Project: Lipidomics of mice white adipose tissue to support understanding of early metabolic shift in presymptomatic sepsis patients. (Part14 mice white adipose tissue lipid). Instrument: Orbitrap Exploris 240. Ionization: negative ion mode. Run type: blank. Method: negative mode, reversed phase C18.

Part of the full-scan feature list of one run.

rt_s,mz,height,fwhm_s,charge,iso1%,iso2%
817,1174.290,4.2e5,4,1,102,70
817,1173.290,3.6e5,4,-,-,-
817,1262.178,3.4e5,4,1,104,-
817,1243.260,2.8e5,4,1,87,106
817,1165.260,1.4e5,3,1,82,60
817,1163.262,1.2e5,3,1,104,-
817,1191.278,1.0e5,3,1,95,92
817,1272.203,9.9e4,3,1,67,92
827,644.850,6.1e4,121,-,-,-
832,737.593,6.5e4,10,1,54,-
835,1315.296,8.7e4,5,1,93,-
836,1328.166,6.1e5,4,1,83,74
836,1338.196,3.5e5,4,1,87,62
836,1326.168,3.2e5,4,1,124,-
836,1247.309,2.8e5,4,1,105,-
836,1336.197,2.6e5,4,1,97,-
836,1318.278,2.1e5,4,1,84,65
836,1317.281,1.5e5,4,-,-,-
836,1239.277,9.4e4,4,1,76,69
836,1351.170,7.9e4,4,1,74,61
836,1264.298,7.1e4,3,1,79,99
839,1194.162,8.8e4,4,1,77,72
842,637.589,8.8e4,9,1,42,-
844,720.371,9.8e4,4,1,36,-
852,1402.186,4.1e5,4,1,81,76
852,1322.328,2.3e5,4,1,93,63
852,1400.188,2.2e5,4,1,121,-
852,1321.329,1.6e5,4,-,-,-
852,1410.217,1.5e5,4,1,113,-
852,1391.300,1.2e5,4,1,95,92
852,1312.299,6.2e4,4,1,110,75
855,758.369,7.2e4,5,1,38,-
858,1268.181,8.2e4,5,1,76,67
860,581.562,6.2e4,4,-,-,-
863,688.263,7.3e4,46,-,-,-
867,1396.347,1.5e5,4,1,96,83
867,1474.207,1.2e5,5,1,138,-
867,1395.347,9.8e4,5,-,-,-
867,1465.323,8.6e4,5,1,86,109
867,1484.234,8.2e4,4,1,127,-
875,748.402,9.7e4,4,-,-,-
880,1469.365,7.3e4,5,1,121,-
890,609.594,1.3e5,4,1,40,-
906,730.310,7.5e4,54,-,-,-
908,242.898,1.2e5,255,-,-,-
919,784.703,6.1e4,7,1,70,-
929,768.708,8.2e4,6,1,47,-
933,368.889,1.0e5,300,-,-,-
950,805.623,6.4e4,46,-,-,-
952,796.739,6.4e4,9,-,-,-
981,261.892,3.4e5,460,-,-,-
981,263.889,2.4e5,437,-,-,-
982,877.662,8.0e4,9,-,-,-
1009,919.708,1.0e5,8,-,-,-
1009,878.665,7.1e4,7,1,44,-
1010,226.966,1.6e5,282,-,-,-
1010,491.359,1.6e5,11,1,41,-
1010,329.085,6.4e4,7,-,-,-
1010,327.921,6.1e4,284,-,-,-
1011,514.893,1.6e5,185,-,-,-
1011,582.880,1.1e5,192,-,-,-
1011,362.941,1.6e5,210,-,-,-
1011,377.273,1.4e5,25,1,22,-
1011,650.867,1.1e5,32,-,-,-
1011,504.864,6.8e4,67,-,-,-
1012,446.905,1.5e5,297,-,-,-
1012,572.852,6.6e4,20,-,-,-
1013,920.711,1.1e5,7,1,38,-
1013,310.906,6.4e4,96,-,-,-
1030,303.939,1.4e5,245,-,-,-
1032,212.911,8.8e4,284,-,-,-
1032,395.908,7.8e4,297,-,-,-
1111,407.187,6.4e4,195,1,28,-
1126,265.148,7.5e4,227,-,-,-
1134,312.172,8.4e4,279,-,-,-
1142,277.184,7.9e4,161,-,-,-
1142,313.880,6.1e4,6,-,-,-
1150,357.878,6.4e4,71,-,-,-
1152,340.203,6.4e4,54,-,-,-
1155,544.185,9.8e4,131,-,-,-
1159,421.226,1.3e5,280,-,-,-
1159,305.936,9.6e4,245,-,-,-
1159,546.182,6.2e4,72,-,-,-
1174,271.921,1.3e5,375,-,-,-
1181,393.171,9.9e4,201,-,-,-
1191,527.872,8.1e4,121,-,-,-
1193,228.903,7.6e4,77,-,-,-
1198,323.909,1.1e5,181,-,-,-
1210,391.897,8.4e4,156,-,-,-
1211,299.919,1.1e5,181,-,-,-
1211,255.922,8.2e4,161,-,-,-
1215,379.156,1.1e5,39,-,-,-
1218,704.814,7.0e4,85,-,-,-
1221,526.855,7.8e4,79,-,-,-
1228,265.951,2.1e5,183,-,-,-
1228,401.925,1.9e5,144,-,-,-
1228,459.884,8.5e4,70,-,-,-
1233,595.859,1.0e5,81,-,-,-
1234,281.950,6.2e4,146,-,-,-
1235,500.852,8.3e4,93,-,-,-
1236,605.888,1.3e5,98,-,-,-
1236,429.859,8.3e4,91,-,-,-
1238,361.872,6.4e4,119,-,-,-
1241,432.865,7.6e4,100,-,-,-
1241,264.030,7.0e4,20,-,-,-
1243,537.901,1.3e5,81,-,-,-
1244,240.929,1.1e5,125,-,-,-
1245,296.890,1.2e5,175,-,-,-
1246,636.827,7.8e4,87,-,-,-
1248,469.913,1.7e5,102,-,-,-
1248,731.833,6.9e4,35,-,-,-
1249,364.877,7.5e4,60,-,-,-
1249,333.938,2.4e5,173,-,-,-
1250,461.159,6.2e4,53,-,-,-
1251,568.840,9.0e4,74,-,-,-
1252,349.944,6.1e4,11,-,-,-
1254,298.887,8.0e4,122,-,-,-
1255,231.932,2.2e5,200,-,-,-
1256,367.906,2.3e5,119,-,-,-
1258,306.919,3.6e5,160,-,-,-
1258,238.932,3.0e5,179,-,-,-
1258,374.906,2.5e5,100,-,-,-
1258,580.866,9.3e4,36,-,-,-
1258,663.846,8.3e4,53,-,-,-
1259,578.869,2.6e5,69,-,-,-
1259,343.994,2.2e5,15,-,-,-
1259,442.894,2.2e5,112,-,-,-
1259,435.893,1.3e5,137,-,-,-
1259,308.917,1.2e5,107,-,-,-
1259,512.878,9.1e4,5,-,-,-
1259,648.854,7.8e4,19,-,-,-
1259,556.874,7.6e4,8,-,-,-
1259,639.857,7.2e4,9,-,-,-
1259,799.819,7.0e4,6,-,-,-
1259,311.944,7.0e4,10,-,-,-
1259,772.802,6.1e4,5,-,-,-
1259,510.881,2.8e5,70,-,-,-
1259,646.856,2.1e5,52,-,-,-
1259,782.830,1.5e5,7,-,-,-
1259,503.881,1.3e5,39,-,-,-
1259,379.931,1.2e5,4,-,-,-
1259,673.875,1.0e5,45,-,-,-
1259,624.861,9.5e4,5,-,-,-
1259,488.887,9.4e4,4,-,-,-
1259,760.836,8.4e4,7,-,-,-
1259,565.834,7.2e4,22,-,-,-
1259,376.903,7.2e4,98,-,-,-
1259,633.821,6.9e4,18,-,-,-
1259,354.909,6.6e4,7,-,-,-
1259,284.925,6.4e4,10,-,-,-
1259,243.956,6.0e4,16,-,-,-
1260,507.876,3.0e5,9,-,-,-
1260,575.863,2.3e5,7,-,-,-
1260,352.912,1.3e5,5,-,-,-
1260,847.812,1.2e5,7,-,-,-
1260,850.817,1.1e5,7,-,-,-
1260,556.816,1.0e5,11,-,-,-
1260,757.832,1.0e5,7,-,-,-
1260,825.819,9.4e4,6,-,-,-
1260,444.891,9.3e4,74,-,-,-
1260,918.805,8.8e4,8,-,-,-
1260,303.914,8.6e4,5,-,-,-
1260,692.790,8.2e4,9,-,-,-
1260,701.810,8.1e4,4,-,-,-
1260,553.872,7.6e4,5,-,-,-
1260,716.841,7.0e4,10,-,-,-
1260,571.869,6.9e4,29,-,-,-
1260,931.774,6.4e4,3,-,-,-
1260,621.860,6.4e4,16,-,-,-
1260,778.812,6.1e4,5,-,-,-
1260,828.821,6.1e4,7,-,-,-
1260,235.926,1.2e6,9,-,-,-
1260,371.901,5.3e5,9,-,-,-
1260,439.888,5.0e5,8,-,-,-
1260,643.850,3.3e5,7,-,-,-
1260,711.837,2.7e5,5,-,-,-
1260,779.824,2.4e5,5,-,-,-
1260,838.852,2.2e5,5,-,-,-
1260,594.842,1.3e5,20,-,-,-
1260,624.803,1.3e5,9,-,-,-
1260,915.800,1.3e5,6,-,-,-
1260,798.808,1.3e5,7,-,-,-
1260,863.788,1.1e5,5,-,-,-
1260,689.846,1.0e5,7,-,-,-
1260,680.883,9.9e4,5,-,-,-
1260,705.820,9.9e4,8,-,-,-
1260,893.807,9.8e4,5,-,-,-
1260,1058.789,9.4e4,3,-,-,-
1260,659.824,9.3e4,7,-,-,-
1260,408.933,9.3e4,10,-,-,-
1260,909.783,9.2e4,5,-,-,-
1260,741.861,8.9e4,50,-,-,-
1260,233.931,8.8e4,12,-,-,-
1260,727.812,8.7e4,7,-,-,-
1260,960.783,8.2e4,5,1,81,-
1260,896.810,7.7e4,6,-,-,-
1260,795.799,7.5e4,8,-,-,-
1260,420.899,6.9e4,7,-,-,-
1260,1029.780,6.2e4,5,-,-,-
1261,316.948,1.9e6,7,1,8,-
